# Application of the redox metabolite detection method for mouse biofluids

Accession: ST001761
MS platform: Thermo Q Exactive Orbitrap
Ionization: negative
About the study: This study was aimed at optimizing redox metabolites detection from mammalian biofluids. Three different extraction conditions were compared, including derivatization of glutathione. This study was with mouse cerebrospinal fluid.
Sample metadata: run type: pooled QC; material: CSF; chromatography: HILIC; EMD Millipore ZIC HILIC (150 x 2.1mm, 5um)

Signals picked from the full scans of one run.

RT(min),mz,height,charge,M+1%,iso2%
11.00,112.986,5.2e4,-,-,-
11.00,230.000,4.9e4,-,-,-
11.00,185.082,4.5e4,-,-,-
11.00,392.028,4.4e4,-,-,-
11.00,291.083,3.8e4,-,-,-
11.00,166.041,3.4e4,-,-,-
11.00,103.999,3.4e4,-,-,-
11.04,388.966,5.5e4,-,-,-
11.04,170.028,3.8e4,-,-,-
11.04,102.056,3.5e4,-,-,-
11.08,391.033,4.6e5,1,16,-
11.08,257.981,2.8e5,-,-,-
11.08,390.037,1.5e5,-,-,-
11.08,259.984,9.2e4,-,-,-
11.08,260.992,7.7e4,-,-,-
11.08,570.998,7.4e4,-,-,-
11.08,155.108,4.8e4,-,-,-
11.08,427.940,4.1e4,-,-,-
11.08,213.982,3.6e4,-,-,-
11.08,93.019,3.3e4,-,-,-
11.10,372.004,1.1e5,1,16,-
11.10,268.977,4.6e4,-,-,-
11.11,404.029,5.5e4,1,25,-
11.15,99.009,1.7e5,-,-,-
11.15,206.989,1.2e5,-,-,-
11.15,284.954,6.4e4,-,-,-
11.15,200.174,4.8e4,-,-,-
11.15,197.996,4.6e4,-,-,-
11.15,268.989,3.7e4,-,-,-
11.15,124.040,3.5e4,-,-,-
11.19,136.033,6.3e5,-,-,-
11.19,257.982,3.3e5,-,-,-
11.19,790.942,2.3e5,-,-,-
11.19,426.938,2.0e5,1,12,10
11.19,570.998,1.2e5,-,-,-
11.19,135.036,9.3e4,-,-,-
11.19,260.993,9.1e4,-,-,-
11.19,259.984,8.4e4,-,-,-
11.19,250.979,5.6e4,-,-,-
11.19,138.986,5.3e4,-,-,-
11.19,276.987,5.0e4,-,-,-
11.19,229.986,4.5e4,-,-,-
11.19,278.999,4.5e4,-,-,-
11.19,174.017,3.8e4,-,-,-
11.19,134.047,3.7e4,-,-,-
11.21,385.063,6.1e4,-,-,-
11.22,135.026,4.2e4,-,-,-
11.22,350.927,3.5e4,-,-,-
11.30,118.999,5.3e5,-,-,-
11.30,149.009,5.4e4,-,-,-
11.30,459.906,3.7e4,-,-,-
11.33,290.971,6.1e4,-,-,-
11.33,198.954,5.9e4,-,-,-
11.33,232.925,5.0e4,-,-,-
11.33,127.999,5.0e4,-,-,-
11.33,390.982,4.4e4,-,-,-
11.33,188.020,3.9e4,-,-,-
11.33,180.958,3.4e4,-,-,-
11.37,380.048,7.3e4,1,20,-
11.37,356.943,4.0e4,-,-,-
11.37,220.147,3.5e4,-,-,-
11.40,276.987,5.4e5,-,-,-
11.40,391.033,4.5e5,-,-,-
11.40,229.987,4.4e5,-,-,-
11.40,359.043,3.9e5,-,-,-
11.40,321.985,3.7e5,-,-,-
11.40,145.014,3.5e5,-,-,-
11.40,351.057,3.0e5,-,-,-
11.40,110.991,2.7e5,-,-,-
11.40,350.976,2.4e5,-,-,-
11.40,416.948,2.1e5,-,-,-
11.40,278.999,2.0e5,-,-,-
11.40,275.013,1.7e5,-,-,-
11.40,375.038,1.6e5,-,-,-
11.40,332.062,1.5e5,-,-,-
11.40,364.992,1.4e5,-,-,-
11.40,186.004,1.3e5,-,-,-
11.40,127.004,1.2e5,-,-,-
11.40,362.994,1.2e5,-,-,-
11.40,197.007,1.1e5,-,-,-
11.40,398.957,1.1e5,-,-,-
11.40,205.160,9.4e4,-,-,-
11.40,237.124,8.2e4,-,-,-
11.40,166.054,7.6e4,-,-,-
11.40,381.970,7.0e4,-,-,-
11.40,206.031,6.0e4,-,-,-
11.40,351.039,5.4e4,-,-,-
11.40,187.098,5.1e4,-,-,-
11.40,154.996,4.6e4,-,-,-
11.40,111.020,4.0e4,-,-,-
11.40,171.066,3.9e4,-,-,-
11.40,123.902,3.8e4,-,-,-
11.40,116.960,3.7e4,-,-,-
11.40,410.960,3.4e4,-,-,-
11.40,381.982,3.4e4,-,-,-
11.42,367.052,2.2e5,1,16,-
11.42,297.883,8.0e4,-,-,-
11.42,253.002,4.8e4,-,-,-
11.44,111.009,3.2e5,-,-,-
11.44,144.030,3.5e4,-,-,-
11.44,114.020,3.4e4,-,-,-
11.48,89.024,3.8e5,-,-,-
11.48,90.971,2.3e5,-,-,-
11.48,129.092,1.5e5,-,-,-
11.48,396.971,8.8e4,-,-,-
11.48,228.932,6.9e4,-,-,-
11.48,169.087,4.4e4,-,-,-
11.48,262.907,4.1e4,-,-,-
11.48,116.035,4.0e4,-,-,-
11.48,204.913,3.4e4,-,-,-
11.51,121.030,3.1e5,1,9,-
11.51,222.915,7.2e4,-,-,-
11.51,179.056,4.7e4,-,-,-
11.51,203.056,3.7e4,-,-,-
11.55,312.008,6.4e4,-,-,-
11.55,278.015,4.4e4,-,-,-
11.55,158.010,4.4e4,-,-,-
11.55,112.988,3.8e4,-,-,-
11.59,213.186,5.1e4,-,-,-
11.59,184.938,5.0e4,-,-,-
11.59,234.932,4.5e4,-,-,-
11.59,168.961,4.2e4,-,-,-
11.59,250.910,4.0e4,-,-,-
11.59,256.927,3.8e4,-,-,-
11.59,166.044,3.5e4,-,-,-
11.59,336.057,3.5e4,-,-,-
11.59,124.040,3.4e4,-,-,-
11.62,115.076,3.4e5,-,-,-
11.62,90.971,1.7e5,-,-,-
11.62,362.085,7.0e4,1,11,-
11.62,131.035,5.6e4,-,-,-
11.62,244.929,5.3e4,-,-,-
11.62,168.013,4.0e4,-,-,-
11.62,202.942,3.9e4,-,-,-
11.62,238.912,3.9e4,-,-,-
11.62,170.028,3.6e4,-,-,-
11.66,273.006,3.8e5,-,-,-
11.66,426.938,3.4e5,1,14,-
11.66,209.030,3.1e5,1,6,-
11.66,570.998,2.3e5,-,-,-
11.66,259.984,2.2e5,-,-,-
11.66,138.971,2.1e5,-,-,-
11.66,260.993,1.7e5,-,-,-
11.66,278.999,1.5e5,-,-,-
11.66,367.052,1.4e5,-,-,-
11.66,332.063,1.1e5,-,-,-
11.66,89.991,9.6e4,-,-,-
11.66,364.991,9.5e4,-,-,-
11.66,276.987,9.4e4,-,-,-
11.66,128.968,8.9e4,-,-,-
11.66,272.009,7.9e4,-,-,-
11.66,144.946,7.5e4,-,-,-
11.66,416.947,7.4e4,-,-,-
11.66,287.002,7.4e4,-,-,-
11.66,295.885,7.1e4,-,-,-
11.66,321.985,7.1e4,-,-,-
11.66,350.976,6.9e4,-,-,-
11.66,259.977,6.7e4,-,-,-
11.66,254.982,6.6e4,-,-,-
11.66,277.995,6.2e4,-,-,-
11.66,297.883,5.7e4,-,-,-
11.66,362.993,4.9e4,-,-,-
11.66,222.935,4.4e4,-,-,-
11.66,345.058,4.4e4,-,-,-
11.66,185.969,4.1e4,-,-,-
11.66,90.992,3.9e4,-,-,-
11.66,275.013,3.7e4,-,-,-
11.66,253.002,3.4e4,-,-,-
11.68,290.947,5.4e4,-,-,-
11.70,210.972,4.1e5,-,-,-
11.70,200.965,3.2e5,-,-,-
11.70,110.970,2.6e5,-,-,-
11.70,220.940,2.6e5,-,-,-
11.70,270.939,1.7e5,-,-,-
11.70,287.953,1.6e5,-,-,-
11.70,150.963,1.3e5,-,-,-
11.70,216.934,7.7e4,-,-,-
11.70,289.949,6.7e4,-,-,-
11.70,148.955,5.9e4,-,-,-
11.70,281.015,5.7e4,-,-,-
11.70,348.917,5.2e4,-,-,-
11.70,365.931,3.6e4,-,-,-
11.72,366.928,1.0e5,1,25,-
11.72,269.943,3.9e4,-,-,-
11.73,201.052,1.1e5,-,-,-
11.73,209.976,8.7e4,-,-,-
11.73,582.980,8.4e4,1,22,-
11.73,132.995,3.8e4,-,-,-
11.77,204.999,1.5e5,-,-,-
11.77,208.938,6.3e4,-,-,-
11.79,257.981,3.0e5,-,-,-
11.79,426.937,1.2e5,-,-,-
11.79,260.992,1.1e5,-,-,-
11.79,259.984,9.9e4,-,-,-
11.79,570.998,8.7e4,-,-,-
11.79,416.947,4.7e4,-,-,-
11.79,276.987,4.5e4,-,-,-
11.83,313.004,2.1e5,-,-,-
11.83,390.982,5.4e4,-,-,-
11.84,129.019,5.6e5,-,-,-
